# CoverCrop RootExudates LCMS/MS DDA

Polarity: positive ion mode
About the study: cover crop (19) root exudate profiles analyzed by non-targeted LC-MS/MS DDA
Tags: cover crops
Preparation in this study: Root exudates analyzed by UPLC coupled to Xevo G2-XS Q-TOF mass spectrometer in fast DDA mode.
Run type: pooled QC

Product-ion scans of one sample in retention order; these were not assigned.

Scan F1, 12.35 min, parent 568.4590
133.0882 (999), 177.1093 (113), 217.1679 (143), 221.1369 (89), 221.1505 (116), 273.1696 (84), 357.3285 (116), 445.8133 (124), 458.3703 (181), 471.0118 (86), 486.4333 (78), 550.4948 (86), 551.4160 (92), 551.4498 (100)

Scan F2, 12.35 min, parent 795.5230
224.1011 (18), 234.8978 (49), 320.1216 (19), 385.1797 (17), 554.6635 (24), 651.7366 (21), 653.1180 (23), 664.8399 (18), 678.3526 (22), 714.9556 (32), 737.4273 (31), 752.4426 (18), 754.5768 (37), 795.5265 (999)

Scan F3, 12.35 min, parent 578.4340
147.1113 (638), 167.0462 (638), 266.1745 (860), 281.3012 (999), 338.1671 (638), 367.2475 (943), 374.3190 (916), 415.2894 (693), 465.9106 (943), 493.3449 (805), 493.3619 (611), 502.2134 (666), 532.1875 (777), 564.3236 (777)

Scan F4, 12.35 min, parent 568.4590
73.0684 (101), 87.0489 (160), 89.0518 (114), 89.0583 (500), 89.0628 (695), 97.1019 (133), 133.0881 (999), 221.1384 (136), 327.2034 (286), 328.1737 (111), 328.2048 (125), 404.2414 (120), 516.9631 (144), 552.4824 (204)

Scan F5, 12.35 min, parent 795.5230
120.0690 (557), 198.0758 (581), 261.1467 (651), 349.1824 (557), 424.2137 (860), 474.0728 (581), 568.0609 (651), 622.9974 (627), 654.4998 (604), 663.4556 (790), 681.9257 (581), 695.5875 (952), 746.9322 (651), 751.1484 (999)

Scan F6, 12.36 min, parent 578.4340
132.9957 (999), 185.1115 (926), 212.9994 (560), 301.0761 (950), 301.1785 (853), 361.2690 (560), 387.1639 (975), 412.1296 (999), 441.8210 (560), 444.2337 (585), 480.3779 (926), 518.4207 (682), 537.4540 (682), 539.3005 (804)

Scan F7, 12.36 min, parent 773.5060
117.0913 (18), 230.1573 (19), 340.2554 (18), 574.2309 (22), 575.4163 (24), 605.3174 (24), 608.9030 (29), 631.4380 (18), 653.4044 (35), 657.4058 (24), 665.1074 (38), 703.4044 (24), 727.6284 (25), 773.5162 (999)

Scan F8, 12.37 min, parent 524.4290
89.0609 (381), 89.0657 (134), 97.1079 (141), 133.0879 (999), 133.0957 (277), 177.1108 (228), 187.1128 (81), 207.0200 (123), 283.1795 (230), 326.2711 (84), 329.1786 (330), 403.2527 (102), 419.3948 (117), 483.3235 (138)

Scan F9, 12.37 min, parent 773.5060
117.0935 (11), 133.1123 (29), 221.0801 (10), 231.1019 (19), 293.2472 (16), 366.2044 (28), 515.1605 (12), 573.3746 (11), 680.5823 (18), 699.3613 (13), 748.4669 (12), 750.9783 (12), 764.9075 (13), 773.5114 (999)

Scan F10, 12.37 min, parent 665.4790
177.1138 (288), 278.1958 (211), 312.3157 (359), 334.1729 (169), 409.2750 (169), 411.2787 (169), 523.4841 (253), 524.4745 (999), 524.4957 (401), 525.4568 (288), 525.4992 (204), 629.7575 (394), 630.5883 (183), 649.4979 (774)

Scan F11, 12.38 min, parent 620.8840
117.0869 (466), 117.0947 (577), 123.0888 (733), 175.1293 (999), 184.0740 (733), 194.1234 (577), 418.4718 (555), 485.4050 (489), 503.4129 (511), 508.4300 (644), 523.3975 (511), 559.3454 (466), 585.4011 (622), 609.7563 (489)

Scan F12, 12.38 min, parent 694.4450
277.1591 (536), 311.2954 (500), 484.3590 (888), 505.3748 (555), 520.3361 (610), 551.5023 (555), 553.5051 (999), 591.4142 (481), 595.4139 (999), 597.4955 (462), 648.4037 (518), 648.5200 (518), 653.3530 (555), 676.5397 (500)

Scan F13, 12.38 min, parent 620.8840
115.0758 (269), 117.0917 (999), 117.9601 (325), 149.0313 (269), 175.1361 (763), 219.1700 (348), 234.1842 (314), 249.1414 (449), 392.1763 (292), 405.1645 (292), 406.2334 (281), 479.9403 (303), 548.4256 (314), 591.2053 (303)

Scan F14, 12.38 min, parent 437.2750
89.0610 (213), 133.0925 (180), 183.1042 (164), 186.1312 (136), 276.1353 (164), 280.1231 (142), 341.2055 (147), 357.2777 (136), 396.3229 (213), 397.2042 (999), 397.2497 (755), 397.2906 (136), 419.3509 (300), 420.3065 (158)

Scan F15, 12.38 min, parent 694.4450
59.0505 (405), 247.1548 (536), 311.2967 (420), 417.2295 (637), 435.2853 (405), 499.8871 (796), 506.3473 (898), 544.3881 (391), 552.4880 (999), 575.4987 (536), 598.4631 (507), 627.3709 (478), 635.3101 (420), 677.4419 (449)

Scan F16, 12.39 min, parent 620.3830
115.0777 (318), 117.0935 (318), 153.1054 (329), 175.1333 (999), 195.1250 (318), 252.2030 (386), 338.0834 (272), 396.1631 (454), 497.4654 (272), 498.3822 (306), 542.3294 (375), 579.3686 (500), 602.4117 (579), 602.6127 (386)

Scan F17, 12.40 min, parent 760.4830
104.1072 (18), 117.0889 (24), 133.0885 (17), 174.1237 (22), 177.0766 (23), 184.0765 (30), 184.0835 (23), 276.2025 (29), 320.1880 (31), 401.1836 (24), 548.4054 (23), 662.4492 (20), 715.4380 (20), 760.4863 (999)

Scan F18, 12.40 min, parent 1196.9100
115.0820 (423), 117.0983 (305), 175.1377 (402), 190.1561 (273), 233.1747 (452), 368.2520 (284), 465.3363 (284), 523.3841 (295), 781.9023 (368), 803.4457 (316), 1179.8490 (347), 1179.8961 (484), 1180.8420 (379), 1180.8950 (999)

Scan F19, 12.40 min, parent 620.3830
59.0540 (483), 117.0934 (225), 233.1795 (383), 303.7516 (266), 313.2799 (250), 423.3142 (233), 476.2999 (999), 484.3380 (275), 505.4136 (308), 541.4095 (291), 549.9319 (242), 550.3732 (225), 601.7260 (366), 602.4144 (508)

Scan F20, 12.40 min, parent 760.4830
157.1273 (25), 160.1241 (14), 164.0181 (30), 184.0770 (16), 263.1379 (13), 366.9789 (13), 450.0986 (15), 456.2482 (13), 462.2608 (14), 533.6284 (17), 610.0364 (25), 712.5086 (18), 721.0342 (31), 760.4863 (999)

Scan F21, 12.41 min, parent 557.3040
133.0822 (379), 189.0500 (233), 200.1234 (168), 250.1838 (241), 310.1393 (175), 327.2056 (160), 346.3018 (175), 389.1052 (182), 412.3401 (182), 472.2401 (270), 489.3514 (160), 498.3996 (160), 539.3121 (999), 540.3066 (277)

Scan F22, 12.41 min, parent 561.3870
98.0732 (110), 250.1775 (226), 251.1781 (126), 309.2180 (145), 426.0670 (129), 439.8092 (181), 488.3530 (129), 489.4297 (220), 504.2921 (181), 514.4277 (136), 515.3773 (129), 520.3414 (139), 533.1474 (123), 561.3800 (999)

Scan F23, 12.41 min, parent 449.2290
258.8236 (40), 358.3165 (59), 361.3195 (39), 369.2989 (999), 370.2795 (70), 370.2951 (119), 370.3143 (180), 370.6823 (39), 376.2427 (53), 404.1779 (42), 406.3300 (59), 407.3269 (43), 409.2220 (77), 409.2498 (286)

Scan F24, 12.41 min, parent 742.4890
109.9715 (320), 216.9246 (386), 383.1855 (333), 429.5147 (320), 484.7401 (426), 492.7370 (480), 601.5048 (400), 632.0593 (333), 660.9815 (413), 663.4773 (386), 697.4510 (386), 709.3719 (999), 715.2187 (546), 733.5251 (453)

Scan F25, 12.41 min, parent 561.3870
101.0610 (510), 117.0978 (573), 177.0377 (547), 225.1108 (434), 250.1877 (531), 251.1799 (999), 251.1968 (269), 299.1700 (261), 321.0297 (321), 443.3589 (495), 499.2336 (287), 502.4108 (321), 503.3747 (287), 521.3152 (330)

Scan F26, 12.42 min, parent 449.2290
136.1208 (51), 296.2957 (64), 316.1255 (111), 319.3058 (52), 323.8766 (56), 337.2240 (52), 369.2990 (999), 370.3047 (180), 409.2232 (165), 409.2472 (243), 409.2756 (137), 409.2874 (97), 409.3401 (54), 449.2294 (74)

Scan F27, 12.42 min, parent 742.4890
103.0795 (784), 184.0761 (646), 208.1408 (548), 269.9934 (627), 298.2587 (568), 335.1980 (568), 339.2225 (744), 595.3918 (862), 629.3138 (784), 658.3889 (548), 663.4786 (882), 664.3490 (999), 664.4644 (548), 684.5034 (548)

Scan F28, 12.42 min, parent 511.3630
121.1073 (37), 137.1349 (24), 182.1538 (24), 406.2885 (40), 424.2995 (88), 454.3134 (26), 471.2370 (999), 471.3467 (37), 472.2417 (32), 472.2556 (29), 483.2687 (26), 493.3810 (65), 494.3796 (76), 511.3700 (67)

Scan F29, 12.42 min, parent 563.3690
137.0622 (94), 141.1272 (79), 218.9251 (102), 285.0894 (99), 296.9609 (116), 305.2306 (105), 318.7383 (74), 352.2000 (105), 367.3332 (204), 441.8105 (999), 504.4182 (99), 522.4548 (108), 523.3709 (115), 529.4005 (85)

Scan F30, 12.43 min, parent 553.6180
126.0961 (983), 204.1022 (483), 207.0377 (999), 239.1398 (419), 341.2122 (596), 355.0665 (693), 367.2256 (548), 464.3476 (548), 465.3055 (596), 465.3615 (596), 466.3817 (435), 478.2215 (500), 512.2988 (628), 536.0751 (451)
